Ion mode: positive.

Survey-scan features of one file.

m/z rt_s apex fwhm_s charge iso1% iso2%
512.519 1045 5.9e1 4 - - -
520.477 1045 5.3e1 4 - - -
645.615 1045 3.9e1 6 - - -
802.796 1045 3.5e1 3 - - -
513.526 1045 3.2e1 4 - - -
444.328 1045 2.4e1 4 - - -
713.668 1045 2.0e1 15 - - -
506.467 1045 5.1e1 8 - - -
563.527 1045 5.1e1 5 - - -
569.581 1045 4.4e1 9 - - -
561.504 1045 4.2e1 4 - - -
625.653 1045 3.6e1 5 - - -
492.449 1045 3.5e1 6 - - -
945.825 1045 1.8e1 4 - - -
553.546 1046 5.2e1 11 - - -
631.594 1046 4.6e1 6 - - -
480.453 1046 3.6e1 8 - - -
514.533 1046 2.9e1 12 - - -
691.699 1046 2.7e1 5 - - -
503.417 1046 1.6e1 4 - - -
909.798 1046 1.5e1 5 - - -
539.533 1046 5.0e1 8 - - -
1006.734 1046 1.6e1 4 - - -
619.591 1047 5.8e1 4 - - -
567.563 1047 5.8e1 6 - - -
577.556 1047 5.2e1 21 - - -
498.505 1047 4.6e1 6 - - -
549.512 1047 4.5e1 13 - - -
401.937 1047 3.8e1 6 - - -
544.484 1047 3.5e1 5 - - -
484.485 1047 3.2e1 12 - - -
393.303 1047 2.2e1 2 - - -
543.568 1047 1.6e1 7 - - -
576.907 1047 1.0e1 3 - - -
586.535 1047 5.3e1 13 - - -
523.499 1047 4.1e1 12 - - -
468.452 1047 3.5e1 7 - - -
870.773 1047 3.0e1 7 - - -
500.526 1047 2.1e1 3 - - -
660.828 1047 1.6e1 2 - - -
839.823 1047 1.3e1 5 - - -
656.618 1048 5.7e1 11 - - -
661.639 1048 5.2e1 16 - - -
651.650 1048 5.0e1 6 - - -
642.588 1048 4.9e1 5 - - -
734.791 1048 4.6e1 5 1 44 -
572.512 1048 4.4e1 6 - - -
413.270 1048 4.2e1 7 - - -
555.567 1048 3.8e1 6 - - -
355.277 1048 3.1e1 7 - - -
521.485 1048 3.1e1 15 - - -
527.546 1048 2.8e1 3 - - -
507.466 1048 2.5e1 15 - - -
486.500 1048 2.3e1 7 - - -
454.439 1048 1.7e1 5 - - -
614.559 1048 6.6e1 6 1 55 -
597.615 1048 5.4e1 13 - - -
506.476 1048 4.3e1 13 - - -
906.825 1048 4.2e1 16 - - -
525.527 1048 3.8e1 4 - - -
587.528 1048 3.7e1 4 - - -
598.628 1048 3.3e1 3 - - -
490.442 1048 2.9e1 4 - - -
452.417 1048 1.9e1 4 - - -
105.954 1048 1.5e1 7 - - -
690.695 1049 6.4e1 2 - - -
685.448 1049 6.3e1 4 - - -
700.676 1049 5.3e1 4 - - -
675.652 1049 4.3e1 10 - - -
686.429 1049 4.0e1 4 - - -
687.660 1049 3.4e1 4 - - -
653.670 1049 3.3e1 10 - - -
726.694 1049 2.7e1 5 - - -
313.237 1049 2.3e1 5 - - -
491.438 1049 2.3e1 6 - - -
102.129 1049 1.3e1 7 - - -
666.675 1049 6.6e1 9 - - -
633.615 1049 6.2e1 23 - - -
512.510 1049 6.1e1 3 - - -
558.505 1049 4.7e1 7 - - -
487.364 1049 3.7e1 6 - - -
570.488 1049 2.9e1 4 - - -
522.497 1050 6.6e1 9 - - -
589.545 1050 5.6e1 8 - - -
647.632 1050 5.6e1 13 - - -
617.571 1050 5.0e1 6 - - -
659.626 1050 4.5e1 4 - - -
519.464 1050 2.7e1 6 - - -
393.310 1050 2.6e1 4 - - -
326.884 1050 2.2e1 7 - - -
877.854 1050 2.1e1 6 - - -
663.441 1050 2.1e1 5 - - -
520.490 1050 5.4e1 5 - - -
625.639 1050 5.0e1 9 - - -
673.642 1050 4.1e1 5 - - -
399.310 1050 3.8e1 5 - - -
482.464 1050 3.2e1 6 - - -
464.418 1050 2.4e1 13 - - -
695.678 1050 1.9e1 5 - - -
436.384 1050 1.5e1 5 - - -
841.778 1050 1.3e1 6 - - -
406.331 1051 5.6e1 6 - - -
656.609 1051 5.0e1 4 - - -
129.990 1051 4.6e1 18 - - -
537.525 1051 3.9e1 4 - - -
639.662 1051 3.6e1 5 - - -
355.284 1051 3.2e1 6 - - -
802.784 1051 3.1e1 7 - - -
703.697 1051 3.0e1 5 - - -
708.511 1051 1.4e1 3 - - -
670.633 1051 4.8e1 6 - - -
680.697 1051 4.3e1 6 - - -
682.638 1051 4.2e1 3 - - -
712.674 1051 2.6e1 6 - - -
304.976 1051 1.8e1 7 - - -
637.645 1052 5.1e1 11 - - -
591.572 1052 5.1e1 9 - - -
704.692 1052 4.6e1 6 - - -
518.466 1052 4.4e1 4 - - -
671.625 1052 2.7e1 13 - - -
740.703 1052 2.0e1 3 - - -
515.422 1052 1.8e1 3 - - -
770.851 1052 6.4e1 4 - - -
560.515 1052 5.8e1 5 - - -
690.681 1052 5.8e1 8 - - -
561.512 1052 4.8e1 10 - - -
558.494 1052 4.5e1 7 - - -
586.542 1052 4.1e1 7 - - -
557.445 1052 3.6e1 5 - - -
547.502 1052 3.3e1 5 - - -
513.404 1052 3.2e1 3 - - -
530.462 1052 2.8e1 7 - - -
147.937 1052 2.0e1 4 - - -
534.504 1053 6.7e1 13 - - -
635.623 1053 6.3e1 9 - - -
508.484 1053 6.0e1 8 1 46 -
512.518 1053 5.8e1 9 - - -
623.626 1053 4.9e1 5 - - -
706.721 1053 4.2e1 6 - - -
974.818 1053 3.5e1 7 - - -
527.541 1053 3.4e1 5 - - -
425.369 1053 2.7e1 4 - - -
469.380 1053 2.5e1 5 - - -
136.022 1053 1.8e1 5 - - -
491.444 1053 1.3e1 6 - - -
510.495 1053 6.5e1 3 - - -
579.573 1053 5.3e1 4 - - -
628.572 1053 5.0e1 5 - - -
645.607 1053 4.2e1 4 - - -
570.600 1053 4.1e1 6 - - -
716.699 1053 3.2e1 4 - - -
556.590 1053 2.6e1 5 - - -
495.479 1053 2.2e1 5 - - -
135.003 1053 1.1e1 5 - - -
619.591 1054 5.6e1 8 - - -
678.679 1054 5.3e1 6 - - -
649.647 1054 4.9e1 9 - - -
570.581 1054 4.7e1 3 - - -
686.654 1054 4.6e1 6 - - -
563.531 1054 4.2e1 15 - - -
603.571 1054 4.2e1 3 - - -
639.647 1054 3.8e1 7 - - -
583.596 1054 3.5e1 5 - - -
1081.801 1054 1.8e1 3 - - -
553.560 1054 4.6e1 4 - - -
498.501 1054 4.1e1 8 - - -
677.679 1054 3.4e1 7 - - -
570.476 1054 2.3e1 6 - - -
512.511 1055 5.4e1 7 - - -
541.554 1055 3.2e1 11 - - -
504.448 1055 2.8e1 5 - - -
545.480 1055 2.1e1 5 - - -
939.784 1055 1.3e1 7 - - -
686.451 1055 3.1e1 5 - - -
357.269 1055 1.7e1 4 - - -
450.403 1055 1.2e1 4 - - -
326.877 1056 3.1e1 8 - - -
102.129 1056 2.8e1 5 - - -
787.795 1056 2.1e1 3 - - -
469.457 1056 1.5e1 4 - - -
799.165 1056 4.3e1 3 - - -
186.149 1056 2.9e1 11 - - -
607.585 1057 6.3e1 5 - - -
553.548 1057 4.5e1 5 - - -
537.919 1057 4.3e1 10 - - -
484.487 1057 2.8e1 4 - - -
977.783 1057 1.8e1 3 - - -
786.791 1057 1.5e1 5 - - -
686.665 1057 4.4e1 3 - - -
406.328 1057 3.8e1 14 - - -
492.459 1057 3.0e1 5 - - -
643.604 1057 2.5e1 6 - - -
1142.744 1057 2.0e1 4 - - -
468.102 1058 6.6e1 3 - - -
802.789 1058 5.8e1 7 - - -
699.662 1058 2.2e1 3 - - -
685.659 1058 1.8e1 3 - - -
456.463 1058 1.4e1 4 - - -
664.678 1058 5.6e1 5 - - -
532.479 1058 3.6e1 4 - - -
575.530 1058 2.9e1 3 - - -
940.803 1058 2.2e1 3 - - -
447.896 1058 2.0e1 4 - - -
583.876 1058 1.7e1 7 - - -
741.878 1059 5.7e1 11 - - -
635.638 1059 5.1e1 6 - - -
870.776 1059 4.2e1 7 - - -
539.520 1059 3.8e1 4 - - -
771.839 1059 3.5e1 6 - - -
651.868 1059 1.8e1 9 - - -
480.444 1059 1.7e1 3 - - -
1246.767 1059 6.2e1 8 1 26 -
623.618 1059 5.2e1 3 - - -
1006.759 1059 4.7e1 6 - - -
877.841 1059 4.6e1 4 - - -
1382.746 1059 4.6e1 4 - - -
938.762 1059 4.4e1 12 - - -
1142.722 1059 3.6e1 6 - - -
532.491 1059 3.2e1 4 - - -
687.663 1059 3.1e1 4 - - -
227.957 1059 2.2e1 9 - - -
740.847 1059 2.1e1 4 - - -
537.910 1060 4.4e1 3 - - -
945.834 1060 3.7e1 10 - - -
625.629 1060 3.7e1 9 - - -
735.784 1060 2.2e1 8 - - -
1008.799 1060 2.0e1 4 - - -
1414.650 1060 2.0e1 4 - - -
726.671 1060 2.0e1 5 - - -
1314.749 1060 5.0e1 10 - - -
520.486 1060 4.2e1 4 - - -
523.503 1060 3.3e1 4 - - -
1450.753 1060 3.0e1 7 - - -
922.799 1060 2.8e1 6 - - -
431.909 1060 2.5e1 5 - - -
872.832 1060 2.3e1 4 - - -
1518.725 1060 2.3e1 5 - - -
544.486 1060 2.3e1 4 - - -
1315.769 1060 2.3e1 5 - - -
740.828 1060 1.7e1 9 - - -
624.865 1060 1.6e1 4 - - -
413.277 1061 4.7e1 7 - - -
508.486 1061 4.3e1 4 - - -
555.567 1061 3.7e1 6 - - -
698.671 1061 3.0e1 5 - - -
613.539 1061 2.3e1 5 - - -
954.755 1061 2.2e1 5 - - -
511.523 1061 2.0e1 5 - - -
876.808 1061 2.0e1 4 - - -
809.852 1061 5.3e1 6 - - -
560.511 1061 5.2e1 5 - - -
659.629 1061 3.4e1 8 - - -
679.685 1061 2.7e1 5 - - -
615.567 1061 2.7e1 7 - - -
499.895 1061 2.6e1 3 - - -
744.712 1061 2.2e1 7 - - -
604.879 1061 2.1e1 6 - - -
1126.745 1061 2.0e1 8 - - -
808.822 1061 1.7e1 5 - - -
577.546 1062 4.5e1 6 - - -
517.451 1062 2.3e1 7 - - -
530.843 1062 1.9e1 7 - - -
1058.778 1062 1.7e1 9 - - -
1586.707 1062 1.5e1 4 - - -
635.625 1062 5.7e1 7 - - -
734.790 1062 4.9e1 7 - - -
520.480 1062 4.7e1 3 - - -
507.458 1062 2.4e1 7 - - -
480.464 1062 2.3e1 6 - - -
732.743 1062 2.1e1 5 - - -
664.668 1063 6.6e1 11 - - -
469.926 1063 6.2e1 12 - - -
688.685 1063 5.3e1 4 - - -
642.603 1063 5.2e1 4 - - -
673.886 1063 4.6e1 6 - - -
421.337 1063 3.2e1 4 - - -
653.675 1063 2.8e1 4 - - -
627.563 1063 2.4e1 4 - - -
854.811 1063 2.1e1 7 - - -
1247.752 1063 2.0e1 4 - - -
638.646 1063 6.7e1 9 - - -
658.622 1063 6.3e1 11 - - -
617.578 1063 4.2e1 7 - - -
537.903 1063 4.1e1 3 - - -
716.696 1063 3.8e1 8 - - -
657.609 1063 3.2e1 4 - - -
575.535 1063 3.0e1 6 - - -
771.851 1063 2.8e1 5 - - -
495.470 1063 2.5e1 8 - - -
452.414 1063 2.1e1 4 - - -
840.845 1063 1.6e1 5 - - -
674.658 1064 6.3e1 6 - - -
692.692 1064 4.6e1 7 - - -
653.654 1064 3.3e1 4 - - -
1013.812 1064 2.8e1 5 - - -
871.787 1064 1.6e1 7 - - -
472.483 1064 1.5e1 4 - - -
593.569 1064 6.2e1 5 - - -
672.637 1064 5.4e1 15 - - -
690.693 1064 5.4e1 5 - - -
656.611 1064 4.6e1 4 - - -
551.530 1064 4.4e1 7 - - -
539.538 1064 4.1e1 7 - - -
586.525 1064 3.9e1 6 - - -
706.729 1064 3.8e1 5 - - -
541.539 1064 2.9e1 5 - - -
533.475 1064 2.7e1 8 - - -
650.849 1064 1.9e1 4 - - -
990.776 1064 1.5e1 4 - - -
609.617 1065 6.2e1 4 - - -
553.552 1065 5.7e1 4 - - -
666.686 1065 5.2e1 5 - - -
706.716 1065 4.3e1 4 - - -
535.498 1065 4.2e1 5 - - -
809.846 1065 3.8e1 3 - - -
720.731 1065 2.8e1 12 - - -
760.784 1065 2.6e1 7 - - -
655.580 1065 2.2e1 3 - - -
541.432 1065 1.4e1 6 - - -
609.608 1066 6.3e1 8 - - -
560.521 1066 6.2e1 13 - - -
611.626 1066 4.0e1 7 - - -
645.617 1066 3.8e1 4 - - -
587.541 1066 3.5e1 3 - - -
518.470 1066 3.3e1 6 - - -
657.598 1066 3.0e1 4 - - -
511.502 1066 2.7e1 5 - - -
694.510 1066 1.6e1 6 - - -
1353.761 1066 1.4e1 4 - - -
605.589 1066 5.7e1 5 - - -
678.681 1066 5.7e1 4 - - -
614.561 1066 5.6e1 8 - - -
549.513 1066 5.2e1 7 - - -
702.678 1066 4.8e1 11 - - -
600.552 1066 4.5e1 8 - - -
603.565 1066 4.1e1 10 - - -
589.546 1066 3.9e1 5 - - -
528.549 1066 3.8e1 7 - - -
584.521 1066 3.7e1 4 - - -
583.610 1066 3.6e1 3 - - -
543.458 1066 1.9e1 5 - - -
619.588 1067 6.6e1 5 - - -
522.496 1067 6.5e1 4 - - -
652.671 1067 6.0e1 3 - - -
567.571 1067 5.6e1 2 - - -
565.546 1067 4.9e1 13 - - -
496.480 1067 4.8e1 5 - - -
661.638 1067 4.5e1 5 - - -
514.533 1067 3.6e1 5 - - -
700.672 1067 3.4e1 3 - - -
698.648 1067 3.3e1 3 - - -
509.483 1067 2.9e1 3 - - -
242.931 1067 2.9e1 3 - - -
673.644 1067 2.8e1 3 - - -
466.443 1067 1.8e1 5 - - -
508.484 1067 4.9e1 4 - - -
446.884 1067 2.2e1 5 - - -
491.444 1067 1.8e1 3 - - -
677.673 1068 4.3e1 3 - - -
105.956 1068 3.7e1 14 - - -
547.495 1068 3.2e1 7 - - -
682.652 1068 2.9e1 5 - - -
685.670 1068 1.8e1 5 - - -
471.796 1069 6.3e1 2 - - -
671.641 1069 3.2e1 3 - - -
117.962 1069 6.0e1 2 - - -
103.506 1069 5.7e1 2 - - -
107.963 1069 5.0e1 2 - - -
265.869 1069 5.0e1 3 - - -
178.991 1069 4.0e1 3 - - -
155.969 1069 2.8e1 3 - - -
104.503 1069 1.9e1 3 - - -
137.969 1070 6.4e1 4 - - -
243.888 1070 4.5e1 5 - - -
201.976 1070 3.7e1 4 - - -
379.801 1070 3.3e1 3 - - -
124.957 1070 2.9e1 6 - - -
268.886 1070 2.7e1 3 - - -
127.967 1070 2.8e1 7 - - -
110.521 1071 4.2e1 3 - - -
403.790 1071 1.6e1 3 - - -
328.886 1072 6.3e1 6 - - -
282.910 1072 6.1e1 5 - - -
180.982 1072 3.3e1 5 - - -
213.890 1072 4.2e1 7 - - -
494.801 1072 3.3e1 2 - - -
112.516 1072 1.8e1 4 - - -
109.021 1073 2.7e1 13 - - -
239.891 1073 2.4e1 4 - - -
187.955 1073 2.1e1 3 - - -
439.788 1073 1.7e1 3 - - -
114.968 1074 6.7e1 11 - - -
277.862 1074 5.1e1 2 - - -
255.838 1074 2.7e1 3 - - -
110.519 1074 4.5e1 11 - - -
425.784 1074 3.5e1 4 - - -
160.957 1074 3.0e1 3 - - -
253.842 1074 2.6e1 4 - - -
129.954 1075 3.6e1 3 - - -
143.963 1075 4.3e1 4 - - -
